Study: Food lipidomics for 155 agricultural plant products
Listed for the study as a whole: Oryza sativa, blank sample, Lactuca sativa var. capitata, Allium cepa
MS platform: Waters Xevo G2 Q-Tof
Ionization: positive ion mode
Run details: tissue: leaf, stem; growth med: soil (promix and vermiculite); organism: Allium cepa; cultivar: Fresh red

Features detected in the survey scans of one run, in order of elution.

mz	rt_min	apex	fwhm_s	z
761.440	2.00	2.5e2	2	-
171.150	2.00	4.4e2	2	-
520.141	2.00	4.1e2	3	-
786.493	2.01	8.5e2	3	1
703.403	2.01	3.6e2	1	-
347.332	2.01	3.0e2	3	-
583.416	2.01	1.1e3	10	-
617.431	2.01	1.0e3	3	-
581.385	2.01	9.1e2	2	-
602.435	2.01	8.3e2	2	-
522.357	2.01	7.8e2	8	-
698.435	2.01	2.7e2	2	-
675.436	2.02	7.5e2	2	1
585.425	2.02	6.7e2	2	-
146.983	2.02	3.1e2	2	-
583.406	2.02	8.0e2	3	-
183.103	2.02	4.7e2	2	-
253.184	2.02	2.8e2	4	-
673.437	2.03	6.4e2	2	-
603.428	2.03	2.8e2	2	-
617.421	2.03	1.3e3	1	-
888.544	2.03	9.4e2	5	-
582.401	2.03	4.5e2	3	-
149.027	2.03	3.7e2	2	-
600.442	2.03	3.3e2	2	-
600.409	2.04	8.7e2	1	-
616.406	2.04	5.6e2	3	-
1161.292	2.04	5.3e2	1	3
144.978	2.04	4.3e2	3	-
567.409	2.04	4.0e2	2	-
687.449	2.04	8.5e2	4	-
691.418	2.04	8.0e2	6	-
581.396	2.04	5.9e2	3	-
691.384	2.04	5.3e2	3	-
1013.051	2.04	4.1e2	2	-
599.410	2.04	1.0e3	9	-
149.931	2.04	7.8e2	14	-
241.194	2.04	4.8e2	2	-
177.057	2.04	4.1e2	2	-
759.429	2.05	1.2e3	4	1
